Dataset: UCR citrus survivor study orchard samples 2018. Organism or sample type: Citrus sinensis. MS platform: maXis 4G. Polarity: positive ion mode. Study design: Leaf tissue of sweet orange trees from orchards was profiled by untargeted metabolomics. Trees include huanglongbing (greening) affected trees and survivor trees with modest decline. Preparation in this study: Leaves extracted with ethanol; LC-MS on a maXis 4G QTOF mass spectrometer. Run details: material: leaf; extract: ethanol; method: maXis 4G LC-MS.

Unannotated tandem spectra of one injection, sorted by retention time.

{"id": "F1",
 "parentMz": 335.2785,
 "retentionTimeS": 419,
 "masses": [85.1019,89.0599,99.1185,109.1045,133.0877,177.1124,195.1228,196.1285,333.2073,335.2751],
 "heights": [17,100,15,13,49,16,65,14,16,56]}

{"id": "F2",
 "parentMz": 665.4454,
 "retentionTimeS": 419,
 "masses": [133.0856,213.0527,243.1680,254.0932,324.2214,337.2399,405.1942,426.1357,473.0191,665.4459],
 "heights": [1,2,2,1,2,2,2,1,1,100]}

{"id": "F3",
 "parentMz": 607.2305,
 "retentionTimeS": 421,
 "masses": [229.0838,243.1746,259.0987,281.0781,340.1181,349.0897,349.1418,350.1463,362.1013,386.1062],
 "heights": [2,5,3,8,2,3,100,20,4,6]}

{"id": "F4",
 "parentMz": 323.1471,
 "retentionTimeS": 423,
 "masses": [213.0564,229.0426,239.0707,241.0479,253.0869,281.0794,282.0839,285.1113,294.0793,323.1497],
 "heights": [9,8,11,10,9,100,8,9,12,76]}

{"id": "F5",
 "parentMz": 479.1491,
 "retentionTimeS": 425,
 "masses": [169.9279,183.0472,250.9989,251.0695,252.0714,269.0777,270.0845,318.0866,353.2710,354.2680],
 "heights": [5,11,5,100,12,30,7,6,27,9]}

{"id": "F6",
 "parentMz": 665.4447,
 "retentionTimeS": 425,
 "masses": [243.1623,323.0896,345.2416,403.2125,405.1808,411.1088,439.1059,483.3387,663.3789,665.4452],
 "heights": [3,3,4,3,2,2,2,3,4,100]}

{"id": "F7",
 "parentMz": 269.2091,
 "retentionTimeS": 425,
 "masses": [85.0220,95.0848,107.0828,134.9992,181.0866,181.1221,195.1033,218.0561,257.0587,265.1344],
 "heights": [79,58,70,84,77,95,60,100,63,77]}

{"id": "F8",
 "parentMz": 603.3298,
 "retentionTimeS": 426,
 "masses": [81.0320,125.0590,243.1725,339.2958,340.2948,345.2403,346.2435,349.1417,360.1831,491.1404],
 "heights": [14,11,17,8,9,58,16,100,12,11]}

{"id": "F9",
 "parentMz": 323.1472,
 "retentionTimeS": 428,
 "masses": [211.0747,239.0701,281.0792,282.0792,285.1131,290.0851,294.0780,297.1105,299.0893,323.1478],
 "heights": [11,15,92,27,10,18,21,17,12,100]}

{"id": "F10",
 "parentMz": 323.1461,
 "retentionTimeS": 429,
 "masses": [183.0799,239.0694,241.0471,255.0654,281.0800,282.0859,294.0741,299.0895,321.2030,323.1472],
 "heights": [15,18,15,23,100,32,12,10,12,82]}

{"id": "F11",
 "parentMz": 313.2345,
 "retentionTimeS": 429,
 "masses": [215.0656,229.0522,229.0842,237.1019,243.0919,259.0919,284.0018,289.0507,290.0814,313.2325],
 "heights": [12,16,29,14,18,23,15,15,26,100]}

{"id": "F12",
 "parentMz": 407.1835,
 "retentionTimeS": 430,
 "masses": [82.9447,107.0822,147.1198,152.1088,165.0930,231.0758,285.1129,354.1042,405.1722,407.1832],
 "heights": [9,10,7,6,5,5,6,6,14,100]}

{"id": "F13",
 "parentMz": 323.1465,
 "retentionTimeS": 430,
 "masses": [229.0436,241.0481,255.0654,271.0963,281.0784,282.0779,290.0786,294.0760,299.0941,323.1448],
 "heights": [11,12,12,21,100,14,16,15,28,79]}

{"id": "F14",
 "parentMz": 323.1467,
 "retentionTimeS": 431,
 "masses": [227.0692,241.0470,243.0701,271.0989,281.0771,285.1122,294.0755,297.1107,299.0940,323.1481],
 "heights": [8,7,7,15,54,9,9,14,24,100]}

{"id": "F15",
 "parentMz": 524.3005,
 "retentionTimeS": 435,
 "masses": [229.0500,265.0833,267.1011,281.0787,293.2109,308.1078,339.2913,340.2934,352.2821,524.2963],
 "heights": [8,30,28,19,11,9,100,27,10,9]}

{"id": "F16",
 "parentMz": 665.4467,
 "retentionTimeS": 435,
 "masses": [202.8619,270.0775,321.1169,345.2456,346.2496,349.1581,403.1860,417.1212,663.4020,665.4434],
 "heights": [4,4,5,13,8,5,6,5,9,100]}

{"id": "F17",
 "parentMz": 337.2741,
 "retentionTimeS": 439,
 "masses": [195.0215,201.0531,251.0687,256.0623,281.0705,282.0746,283.0773,307.1030,315.1111,337.2785],
 "heights": [35,36,39,48,36,70,57,36,46,100]}

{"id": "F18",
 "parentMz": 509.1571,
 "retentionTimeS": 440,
 "masses": [195.0033,251.0675,281.0789,282.0807,283.0916,283.2257,299.0930,313.2795,392.1842,507.2730],
 "heights": [20,55,100,21,10,7,18,6,4,16]}

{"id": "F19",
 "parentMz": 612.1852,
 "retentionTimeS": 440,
 "masses": [119.0868,266.1024,283.2202,338.1140,351.1406,385.1162,481.7930,487.2612,609.3098,612.1880],
 "heights": [8,8,9,8,7,7,9,7,7,100]}

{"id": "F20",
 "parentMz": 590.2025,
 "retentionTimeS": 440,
 "masses": [265.0776,294.0789,306.1224,308.0864,310.1077,324.1230,338.1057,349.1424,361.2308,590.2025],
 "heights": [4,4,4,7,6,30,6,8,4,100]}

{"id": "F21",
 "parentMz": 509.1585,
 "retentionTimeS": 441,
 "masses": [195.0040,229.0844,251.0695,252.0753,269.0786,281.0786,282.0847,299.0898,313.2770,507.2679],
 "heights": [51,6,66,10,10,100,19,19,11,54]}

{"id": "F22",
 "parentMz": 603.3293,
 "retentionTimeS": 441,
 "masses": [81.0306,125.0564,229.0830,243.1705,281.0826,345.2442,346.2393,349.1423,350.1469,600.3615],
 "heights": [16,9,6,20,10,23,11,100,10,4]}

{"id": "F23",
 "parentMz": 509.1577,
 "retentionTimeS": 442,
 "masses": [195.0035,251.0682,252.0703,269.0767,281.0792,282.0812,299.0895,313.2729,395.0859,507.2768],
 "heights": [33,54,8,5,100,20,15,12,5,21]}

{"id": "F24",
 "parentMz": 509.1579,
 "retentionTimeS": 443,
 "masses": [251.0682,252.0697,259.0979,269.0782,281.0788,282.0831,299.0869,506.4404,507.2669,507.3642],
 "heights": [52,16,10,10,100,20,19,8,17,12]}

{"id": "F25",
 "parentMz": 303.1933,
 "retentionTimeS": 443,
 "masses": [107.0874,136.9343,163.0741,175.0405,177.0490,187.0376,214.0588,221.0854,247.0646,303.1966],
 "heights": [13,16,12,13,10,10,19,10,11,100]}

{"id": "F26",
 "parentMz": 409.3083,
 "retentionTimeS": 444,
 "masses": [165.0613,166.0647,167.0788,183.0797,189.1771,193.0997,219.1242,353.2295,354.2342,409.3083],
 "heights": [100,8,5,5,6,9,5,79,20,59]}

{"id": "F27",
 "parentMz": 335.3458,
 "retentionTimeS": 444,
 "masses": [79.0736,81.0915,83.1054,93.0928,95.1096,107.1171,109.1280,121.1309,123.1471,335.3463],
 "heights": [6,11,5,10,21,6,5,8,5,100]}

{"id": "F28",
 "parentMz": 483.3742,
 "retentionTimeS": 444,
 "masses": [79.0756,81.0901,93.0943,95.1087,149.0360,259.1636,335.3452,336.3459,357.3339,483.3740],
 "heights": [3,3,3,4,34,3,14,3,5,100]}

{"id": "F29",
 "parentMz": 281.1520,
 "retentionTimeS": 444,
 "masses": [81.0894,123.1481,125.1669,135.0261,212.1278,242.1841,249.1412,252.1164,262.7233,281.1518],
 "heights": [6,5,5,4,4,6,5,4,4,100]}

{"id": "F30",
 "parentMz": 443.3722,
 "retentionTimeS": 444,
 "masses": [95.1078,99.0090,155.0509,173.1851,183.0893,184.1016,261.2872,440.9316,441.2285,441.4327],
 "heights": [11,18,74,8,100,10,11,10,9,9]}

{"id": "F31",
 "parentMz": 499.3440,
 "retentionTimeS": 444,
 "masses": [118.9503,136.9662,165.0067,317.2619,335.2785,336.2815,471.2988,481.3270,496.4850,499.3437],
 "heights": [10,22,43,52,31,15,20,14,12,100]}

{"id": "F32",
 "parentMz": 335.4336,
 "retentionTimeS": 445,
 "masses": [79.0947,81.1126,82.1143,91.1012,93.1180,105.1229,107.1414,117.1322,121.1648,131.1548],
 "heights": [50,100,17,18,69,21,15,25,58,23]}

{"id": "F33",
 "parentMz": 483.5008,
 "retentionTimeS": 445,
 "masses": [93.1173,107.1401,121.1632,149.0750,167.0955,229.2078,259.2312,317.3433,357.4272,483.5010],
 "heights": [2,1,2,35,2,2,5,2,3,100]}

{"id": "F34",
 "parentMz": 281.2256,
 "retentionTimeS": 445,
 "masses": [143.1000,155.0908,164.0530,169.2147,224.1469,229.2081,251.2549,260.7696,272.1926,281.2244],
 "heights": [6,6,7,6,6,8,11,7,7,100]}

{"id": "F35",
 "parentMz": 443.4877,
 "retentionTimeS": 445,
 "masses": [93.1190,99.0356,155.0905,183.1382,194.1997,197.1840,403.3998,441.0499,441.4547,443.4824],
 "heights": [14,32,97,100,8,12,13,12,15,28]}

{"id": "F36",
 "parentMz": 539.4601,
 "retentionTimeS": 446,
 "masses": [281.1094,281.1519,282.1575,283.1686,299.1655,300.1666,536.4501,536.9517,537.4799,539.4612],
 "heights": [1,14,2,1,1,1,1,3,21,100]}

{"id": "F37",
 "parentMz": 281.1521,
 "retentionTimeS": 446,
 "masses": [95.1105,109.1324,113.0212,120.0521,134.0283,220.1878,229.0802,247.2990,269.1373,281.1512],
 "heights": [8,8,10,8,9,10,8,9,11,100]}

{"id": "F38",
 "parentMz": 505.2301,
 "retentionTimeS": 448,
 "masses": [124.9383,170.9815,227.0051,251.0688,259.0975,260.1058,263.0313,281.0774,503.3557,505.2333],
 "heights": [10,22,8,17,14,10,12,33,54,100]}

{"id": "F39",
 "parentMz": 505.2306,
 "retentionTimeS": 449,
 "masses": [170.9789,227.0040,245.0146,251.0686,259.0955,281.0768,299.0935,303.1202,503.3597,505.2312],
 "heights": [8,12,10,27,17,60,10,8,69,100]}

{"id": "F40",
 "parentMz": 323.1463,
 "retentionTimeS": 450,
 "masses": [227.0659,241.0503,271.0952,281.0796,282.0785,283.0830,290.0785,297.1124,299.0902,323.1487],
 "heights": [12,35,19,80,14,10,10,15,38,100]}

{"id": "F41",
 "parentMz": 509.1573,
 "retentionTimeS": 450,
 "masses": [251.0696,252.0721,269.0824,281.0805,282.0813,299.0931,303.1246,312.2910,506.2335,506.4329],
 "heights": [54,9,7,100,22,24,7,12,9,9]}

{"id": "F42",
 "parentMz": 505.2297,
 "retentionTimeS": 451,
 "masses": [124.9359,170.9807,229.0861,251.0704,259.0941,269.0773,281.0770,299.0868,503.3534,505.2293],
 "heights": [8,15,16,37,18,10,69,10,33,100]}

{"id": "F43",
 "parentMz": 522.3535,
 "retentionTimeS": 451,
 "masses": [104.1058,184.0713,259.0927,260.1018,265.0825,266.0941,267.0997,281.0744,313.1523,335.2574],
 "heights": [89,100,12,12,66,21,19,17,11,13]}

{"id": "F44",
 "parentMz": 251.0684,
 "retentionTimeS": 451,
 "masses": [79.0531,93.0688,95.0867,118.9224,136.9319,154.9419,182.9758,195.0630,200.9829,251.0662],
 "heights": [14,16,30,19,41,28,23,18,18,100]}

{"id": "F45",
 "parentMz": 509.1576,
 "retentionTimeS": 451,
 "masses": [123.1165,251.0693,252.0737,255.2296,281.0432,281.0790,282.0835,299.0916,312.2962,506.2264],
 "heights": [5,42,9,10,5,100,23,8,9,8]}

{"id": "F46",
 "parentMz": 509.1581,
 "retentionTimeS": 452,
 "masses": [251.0683,252.0679,255.2367,269.0811,281.0800,282.0826,299.0911,312.2896,506.2344,507.2738],
 "heights": [72,14,10,8,100,25,17,10,10,10]}

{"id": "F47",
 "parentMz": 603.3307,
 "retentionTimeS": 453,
 "masses": [81.0292,125.0584,165.0892,243.1707,344.2605,345.2428,349.1430,350.1452,600.4167,601.4112],
 "heights": [11,14,9,19,14,45,100,9,29,10]}

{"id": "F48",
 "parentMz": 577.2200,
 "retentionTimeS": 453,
 "masses": [83.0336,239.1474,243.1728,317.2011,321.1475,321.2481,346.2429,349.1426,350.1461,544.6119],
 "heights": [5,4,9,6,11,6,10,100,28,5]}

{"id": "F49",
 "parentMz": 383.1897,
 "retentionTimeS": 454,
 "masses": [175.1173,206.0801,255.1263,257.0811,271.0943,275.0732,313.1415,314.1495,361.0594,383.1873],
 "heights": [100,16,22,30,31,19,93,17,20,46]}

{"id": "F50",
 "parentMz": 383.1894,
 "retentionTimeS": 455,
 "masses": [175.1199,257.0789,271.0984,313.1406,314.1425,315.1504,361.1882,371.0995,381.2094,383.1878],
 "heights": [13,30,33,100,15,15,15,22,20,13]}

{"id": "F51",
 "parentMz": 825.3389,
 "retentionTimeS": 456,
 "masses": [153.0187,163.0359,259.1037,315.0548,366.2114,426.8937,499.2181,505.2337,517.2290,518.2261],
 "heights": [100,22,24,31,22,22,23,35,84,51]}

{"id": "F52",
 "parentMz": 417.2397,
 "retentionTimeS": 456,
 "masses": [95.0864,155.0093,156.0099,184.0727,187.0713,263.2361,296.0811,303.0525,363.0903,415.3028],
 "heights": [15,25,9,11,9,22,10,14,9,100]}

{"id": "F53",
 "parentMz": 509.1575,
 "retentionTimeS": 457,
 "masses": [251.0662,252.0715,281.0796,282.0811,283.0859,299.0894,331.2916,339.2895,506.2284,507.2338],
 "heights": [37,9,100,17,4,22,5,9,8,4]}

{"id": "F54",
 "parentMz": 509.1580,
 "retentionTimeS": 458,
 "masses": [251.0695,252.0726,269.0787,281.0786,282.0819,299.0927,339.2926,340.2882,506.2286,507.2277],
 "heights": [56,5,7,100,21,14,11,5,16,5]}

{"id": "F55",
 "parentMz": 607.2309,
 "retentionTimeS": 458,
 "masses": [125.0574,161.1350,244.1723,259.0922,281.0779,345.2427,349.1425,350.1442,351.1530,465.1623],
 "heights": [6,5,5,7,10,6,100,22,6,5]}

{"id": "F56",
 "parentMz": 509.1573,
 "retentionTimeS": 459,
 "masses": [229.0805,251.0693,252.0663,281.0781,282.0843,299.0882,312.1349,339.2942,429.3328,451.1374],
 "heights": [5,33,8,100,19,16,4,6,4,4]}

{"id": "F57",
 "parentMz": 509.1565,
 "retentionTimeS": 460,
 "masses": [251.0676,252.0708,269.0793,279.1899,281.0798,282.0819,299.0892,300.0928,339.2923,506.2421],
 "heights": [72,19,18,8,100,21,35,9,22,8]}

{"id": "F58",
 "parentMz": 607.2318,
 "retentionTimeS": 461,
 "masses": [229.0926,244.1759,259.0944,281.0769,345.2450,346.2420,349.1426,350.1443,395.1094,605.3878],
 "heights": [6,12,6,8,5,4,100,23,4,4]}

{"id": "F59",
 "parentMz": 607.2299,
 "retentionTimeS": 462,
 "masses": [81.0267,244.1747,259.0961,281.0789,345.2467,346.2034,346.2450,349.1397,350.1433,605.4133],
 "heights": [3,3,3,13,7,3,6,100,29,9]}

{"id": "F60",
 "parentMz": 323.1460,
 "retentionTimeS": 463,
 "masses": [203.0379,211.0767,213.0540,239.0682,253.0912,255.0685,281.0820,297.1150,299.0889,323.1471],
 "heights": [12,21,13,35,11,19,88,17,17,100]}

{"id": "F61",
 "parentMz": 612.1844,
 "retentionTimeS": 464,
 "masses": [317.0623,349.1387,351.1533,379.0632,391.1056,590.2045,597.1720,609.2904,610.2903,612.1835],
 "heights": [4,7,4,4,4,10,4,5,5,100]}

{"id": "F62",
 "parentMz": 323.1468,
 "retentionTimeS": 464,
 "masses": [213.0532,239.0716,241.0481,255.0638,281.0462,281.0791,282.0830,297.1174,299.0916,323.1483],
 "heights": [11,11,26,15,9,79,15,14,17,100]}

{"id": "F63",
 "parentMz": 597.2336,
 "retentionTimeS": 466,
 "masses": [165.0911,193.1031,221.1548,253.1307,311.0406,448.2184,510.2250,595.1614,595.2961,597.2383],
 "heights": [36,24,41,26,24,28,24,30,24,100]}

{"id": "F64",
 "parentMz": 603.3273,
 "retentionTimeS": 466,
 "masses": [125.0584,222.1562,243.1724,281.0793,343.2164,345.2380,346.2409,349.1404,350.1433,600.4173],
 "heights": [10,7,12,9,8,34,11,100,12,27]}

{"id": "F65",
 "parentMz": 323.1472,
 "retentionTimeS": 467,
 "masses": [227.0713,239.0706,271.0976,281.0807,282.0747,285.1168,290.0785,297.1077,299.0924,323.1443],
 "heights": [12,29,15,100,12,13,23,12,12,69]}

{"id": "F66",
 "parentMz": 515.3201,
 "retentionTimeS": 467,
 "masses": [216.0783,229.0873,230.0488,249.9814,259.0932,358.1422,456.0278,493.2691,512.3286,515.3192],
 "heights": [5,5,6,5,34,5,5,5,8,100]}

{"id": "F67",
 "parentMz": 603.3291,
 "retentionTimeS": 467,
 "masses": [81.0299,125.0592,221.1587,243.1688,345.2413,346.2412,349.1401,350.1486,600.4221,601.4171],
 "heights": [12,7,5,17,38,9,100,9,9,6]}

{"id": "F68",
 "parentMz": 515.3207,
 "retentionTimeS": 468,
 "masses": [205.0471,229.0874,244.0708,259.0949,260.1004,341.3195,394.2227,410.0979,488.1582,495.3898],
 "heights": [11,13,10,100,32,13,11,10,10,12]}

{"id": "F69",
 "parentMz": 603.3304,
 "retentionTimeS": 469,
 "masses": [243.1754,244.1717,281.0715,343.2200,345.2397,346.2407,349.1397,350.1460,600.4107,601.4161],
 "heights": [11,10,9,6,21,7,100,20,6,8]}

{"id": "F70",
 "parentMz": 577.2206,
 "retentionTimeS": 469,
 "masses": [319.2217,321.1412,323.1437,333.1203,349.1436,350.1401,443.1701,458.2071,574.3151,575.3856],
 "heights": [17,7,6,7,100,14,6,4,4,19]}

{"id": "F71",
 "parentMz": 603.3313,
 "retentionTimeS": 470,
 "masses": [81.0312,243.1696,281.0805,345.2401,349.1411,350.1499,600.2294,600.4243,601.2228,601.4210],
 "heights": [5,12,16,47,100,15,15,12,5,6]}

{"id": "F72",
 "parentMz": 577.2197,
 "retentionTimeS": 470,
 "masses": [175.0777,194.0649,234.8426,315.8263,321.1477,345.2582,349.1402,350.1485,362.1137,575.3746],
 "heights": [4,4,4,5,6,6,100,12,4,22]}

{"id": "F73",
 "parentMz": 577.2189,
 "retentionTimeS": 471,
 "masses": [244.1734,281.0845,312.3403,319.1709,321.1392,345.2453,346.2520,349.1429,350.1446,575.3773],
 "heights": [4,5,4,5,6,13,6,100,22,7]}

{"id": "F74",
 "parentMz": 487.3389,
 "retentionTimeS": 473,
 "masses": [229.0883,259.0971,260.0992,338.1047,380.0929,386.1110,409.2454,485.2053,485.2820,487.3379],
 "heights": [20,89,16,12,10,13,10,10,18,100]}

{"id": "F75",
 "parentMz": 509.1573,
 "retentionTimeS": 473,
 "masses": [170.9788,251.0677,259.0933,269.0801,281.0801,282.0837,299.0875,300.0920,507.2464,507.3278],
 "heights": [5,54,5,9,100,7,15,5,38,25]}

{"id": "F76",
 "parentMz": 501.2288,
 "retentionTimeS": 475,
 "masses": [136.9290,164.9601,182.9741,200.9853,257.0094,259.0977,319.1941,337.2043,473.2002,501.2302],
 "heights": [12,26,24,12,12,12,16,28,37,100]}

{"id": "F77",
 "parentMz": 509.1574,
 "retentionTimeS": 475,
 "masses": [124.9367,170.9792,227.0061,245.0145,251.0665,281.0795,461.2093,507.1868,507.2467,507.3219],
 "heights": [7,18,6,6,14,31,8,8,100,26]}

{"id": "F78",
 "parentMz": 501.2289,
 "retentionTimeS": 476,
 "masses": [136.9317,164.9625,182.9722,218.9943,239.0026,259.0939,319.1928,337.2021,473.2013,501.2281],
 "heights": [17,25,25,13,12,11,14,17,21,100]}

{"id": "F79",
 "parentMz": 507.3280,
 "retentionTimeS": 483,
 "masses": [155.0661,170.9801,243.1214,251.0661,281.0772,282.0779,299.0909,421.2218,422.2203,507.3290],
 "heights": [1,3,1,3,10,1,1,3,1,100]}

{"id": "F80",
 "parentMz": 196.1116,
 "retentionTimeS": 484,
 "masses": [93.0687,107.0846,131.0009,149.0121,152.0292,161.0354,167.0228,170.0393,182.0495,193.0571],
 "heights": [28,17,100,38,41,69,28,52,33,18]}

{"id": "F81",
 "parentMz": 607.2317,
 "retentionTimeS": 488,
 "masses": [270.0741,296.0898,326.1388,340.1548,346.2713,347.2737,349.1414,350.1432,605.4246,607.2378],
 "heights": [14,23,17,16,41,13,100,45,29,37]}

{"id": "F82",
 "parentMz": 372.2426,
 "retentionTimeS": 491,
 "masses": [79.0549,131.0009,142.1608,196.1133,261.2250,317.1815,335.1913,349.2776,370.3651,372.2428],
 "heights": [9,16,9,10,10,33,9,11,8,100]}

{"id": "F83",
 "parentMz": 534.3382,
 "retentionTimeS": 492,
 "masses": [199.1241,229.0876,281.0770,319.1629,375.2469,409.2479,531.3383,531.3889,532.3798,534.3407],
 "heights": [11,15,52,12,11,12,16,24,24,100]}

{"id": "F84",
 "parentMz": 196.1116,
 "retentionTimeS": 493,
 "masses": [131.0014,135.0829,143.0259,152.0289,153.0346,161.0362,170.0404,182.0478,184.0549,193.0600],
 "heights": [40,20,46,39,31,100,88,18,36,18]}

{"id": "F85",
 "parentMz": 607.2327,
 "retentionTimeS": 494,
 "masses": [229.0820,270.0740,326.1304,338.1008,346.2473,349.1419,350.1501,604.1788,605.1887,605.4266],
 "heights": [5,5,4,5,9,100,18,21,6,23]}

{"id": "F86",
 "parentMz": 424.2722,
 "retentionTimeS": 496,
 "masses": [137.0586,210.1205,237.0702,241.1985,293.1334,315.1194,371.2874,408.3534,422.2756,424.2721],
 "heights": [3,4,3,3,4,4,3,3,4,100]}

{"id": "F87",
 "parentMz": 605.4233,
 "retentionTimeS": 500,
 "masses": [183.0981,243.1717,281.0717,326.1389,345.2386,346.2470,349.1412,350.1447,491.1418,605.4224],
 "heights": [1,2,1,1,3,1,18,4,1,100]}

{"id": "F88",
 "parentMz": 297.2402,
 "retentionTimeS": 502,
 "masses": [85.1001,94.0054,119.0412,125.1313,175.0387,231.1037,234.9756,242.0790,260.1031,297.2410],
 "heights": [3,3,3,3,11,4,3,3,4,100]}

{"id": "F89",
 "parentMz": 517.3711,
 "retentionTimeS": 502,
 "masses": [210.1198,229.0880,259.0963,260.0606,271.0757,397.1772,406.0891,495.2347,515.2397,517.3710],
 "heights": [3,3,19,3,3,4,3,3,3,100]}

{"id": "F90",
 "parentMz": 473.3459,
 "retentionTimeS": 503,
 "masses": [123.0405,157.1081,161.1301,183.0807,229.0887,305.2512,341.1767,375.1984,471.3156,473.3482],
 "heights": [13,9,14,11,20,9,10,11,13,100]}

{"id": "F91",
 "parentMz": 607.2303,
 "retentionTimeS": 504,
 "masses": [81.0305,281.0777,345.2410,346.2475,349.0999,349.1414,350.1446,351.2493,604.1726,605.1842],
 "heights": [5,16,4,8,7,100,34,10,3,4]}

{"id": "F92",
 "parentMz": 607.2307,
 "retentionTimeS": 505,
 "masses": [90.9759,281.0757,346.2370,349.1414,350.1434,351.1378,351.2486,367.1419,386.1116,605.4265],
 "heights": [4,10,4,100,16,8,6,5,5,8]}

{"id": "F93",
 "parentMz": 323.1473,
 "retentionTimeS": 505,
 "masses": [213.0532,225.0889,239.0699,241.0498,255.0658,271.0973,281.0776,290.0768,297.1156,323.1458],
 "heights": [12,13,27,23,27,15,100,10,18,34]}

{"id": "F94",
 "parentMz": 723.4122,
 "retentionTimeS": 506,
 "masses": [120.0800,180.1738,222.2218,223.2293,267.2439,277.2242,282.1118,369.2950,570.2620,723.4119],
 "heights": [28,8,85,9,5,6,5,8,9,100]}

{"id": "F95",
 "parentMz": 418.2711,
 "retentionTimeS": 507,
 "masses": [98.9832,155.0125,183.0402,191.0736,220.2121,237.2211,386.6756,389.0981,408.1242,418.2686],
 "heights": [29,35,74,16,14,15,15,17,16,100]}

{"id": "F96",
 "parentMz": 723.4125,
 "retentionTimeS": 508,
 "masses": [86.0929,120.0811,180.1758,222.2206,223.2245,277.2319,417.1827,570.2648,591.2607,723.4106],
 "heights": [6,26,5,71,11,5,8,5,5,100]}

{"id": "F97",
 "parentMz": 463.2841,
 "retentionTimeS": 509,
 "masses": [85.1002,155.0119,183.0423,201.0480,283.1710,333.0016,337.2736,338.2831,441.6758,445.3244],
 "heights": [12,17,52,21,12,12,100,18,12,17]}

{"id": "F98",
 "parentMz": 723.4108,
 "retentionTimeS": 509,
 "masses": [120.0805,222.2215,236.1066,259.0949,282.1135,349.1512,403.1914,570.2529,721.4592,723.4122],
 "heights": [11,97,8,9,12,14,14,11,17,100]}

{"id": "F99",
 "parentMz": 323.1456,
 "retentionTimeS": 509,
 "masses": [183.0417,241.0498,253.0892,259.0953,271.0971,281.0798,282.0795,285.1153,297.1082,323.1446],
 "heights": [22,47,27,38,69,93,28,40,51,100]}

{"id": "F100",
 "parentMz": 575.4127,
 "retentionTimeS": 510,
 "masses": [81.0308,125.0592,136.9308,163.1480,243.1736,250.1803,345.2435,349.1403,350.1413,575.4141],
 "heights": [6,5,4,5,5,4,28,50,10,100]}

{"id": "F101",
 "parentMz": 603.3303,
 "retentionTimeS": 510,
 "masses": [81.0318,125.0588,157.1030,243.1697,259.0913,345.2404,346.2449,349.1434,350.1446,350.1631],
 "heights": [15,13,6,11,6,50,11,100,9,7]}

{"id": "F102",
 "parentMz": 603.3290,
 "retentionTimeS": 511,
 "masses": [81.0309,243.1720,248.0483,281.0781,288.0841,345.2397,346.2449,349.1395,350.1443,471.1384],
 "heights": [10,12,5,8,5,44,13,100,24,5]}

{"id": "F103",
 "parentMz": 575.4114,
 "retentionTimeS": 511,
 "masses": [125.0553,243.1698,251.0730,294.1491,345.2410,346.2380,349.1417,350.1404,351.2622,575.4154],
 "heights": [7,4,7,4,12,5,50,6,4,100]}

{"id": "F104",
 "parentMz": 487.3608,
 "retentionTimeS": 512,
 "masses": [81.0717,123.0806,187.0376,217.0923,259.0949,260.0974,261.1481,485.2629,485.3119,487.3612],
 "heights": [9,7,16,7,33,7,6,40,13,100]}

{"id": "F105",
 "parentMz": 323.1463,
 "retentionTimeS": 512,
 "masses": [213.0540,239.0725,241.0487,255.0639,271.0965,281.0764,282.0870,297.1154,299.0893,323.1485],
 "heights": [23,15,17,25,23,100,19,23,18,89]}

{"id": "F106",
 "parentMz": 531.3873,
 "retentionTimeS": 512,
 "masses": [90.0162,135.1125,177.0495,214.0635,259.1008,305.2440,309.2929,397.1109,419.2250,531.3880],
 "heights": [4,4,6,5,7,4,4,4,4,100]}

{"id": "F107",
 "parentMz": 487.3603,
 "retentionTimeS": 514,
 "masses": [187.0341,244.0776,259.0959,261.1199,321.2786,337.2824,435.1895,485.2614,485.3216,487.3595],
 "heights": [26,10,50,6,11,10,6,45,37,100]}

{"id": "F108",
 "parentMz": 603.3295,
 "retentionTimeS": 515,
 "masses": [81.0289,125.0570,243.1665,281.0715,343.0533,345.2400,346.2464,349.1432,349.2849,350.1419],
 "heights": [6,8,11,7,7,29,11,100,6,16]}

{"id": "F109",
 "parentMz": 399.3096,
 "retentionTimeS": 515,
 "masses": [97.1000,121.0631,238.1066,264.0611,301.1152,377.1060,386.1080,387.1093,397.2718,399.3086],
 "heights": [5,5,6,5,6,6,11,10,5,100]}

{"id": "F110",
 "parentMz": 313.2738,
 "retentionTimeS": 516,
 "masses": [85.0997,95.0853,113.1360,137.1358,193.0949,195.0459,200.0504,229.0827,243.0708,313.2710],
 "heights": [9,16,8,15,8,8,14,12,10,100]}

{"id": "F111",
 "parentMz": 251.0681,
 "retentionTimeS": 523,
 "masses": [123.1138,133.0137,147.1113,161.0649,193.0018,193.1618,195.0737,209.1340,222.9379,248.0567],
 "heights": [89,61,100,95,95,95,100,68,55,92]}

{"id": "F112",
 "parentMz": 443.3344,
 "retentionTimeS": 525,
 "masses": [221.1164,314.2753,319.1949,326.6645,337.2023,377.2702,403.1900,425.3299,441.2631,443.3341],
 "heights": [4,4,5,7,5,20,4,4,35,100]}

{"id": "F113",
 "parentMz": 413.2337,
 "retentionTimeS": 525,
 "masses": [121.1021,152.1071,173.0251,239.0907,278.0787,287.2310,411.1073,411.2058,411.3133,413.2326],
 "heights": [20,24,22,17,33,17,20,19,18,100]}

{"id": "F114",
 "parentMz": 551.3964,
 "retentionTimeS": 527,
 "masses": [95.0860,131.0008,197.1214,319.1933,320.2001,337.2047,338.2119,374.2572,374.7597,375.2600],
 "heights": [6,9,5,12,4,23,6,100,42,14]}

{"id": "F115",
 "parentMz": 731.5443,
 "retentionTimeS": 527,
 "masses": [319.1966,337.2084,374.2589,374.7604,375.2604,377.2669,378.2693,379.2714,551.3944,551.8986],
 "heights": [3,3,17,9,2,100,22,3,3,2]}

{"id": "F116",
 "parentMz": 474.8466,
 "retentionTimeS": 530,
 "masses": [86.0960,185.1660,227.1780,229.0883,251.0672,271.1849,284.2007,295.2358,383.2622,397.2821],
 "heights": [100,11,29,18,25,8,13,7,10,18]}

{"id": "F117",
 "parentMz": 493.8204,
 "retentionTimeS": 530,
 "masses": [310.1943,310.6984,366.7394,367.2395,394.7707,423.2817,423.7790,479.8224,480.3201,493.8205],
 "heights": [3,2,2,3,2,4,3,4,3,100]}

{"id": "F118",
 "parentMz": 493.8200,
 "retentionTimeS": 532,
 "masses": [182.0853,265.0830,319.2172,386.7394,394.7755,423.2755,491.3048,491.3828,492.3030,493.8207],
 "heights": [7,11,9,7,9,8,34,10,21,100]}
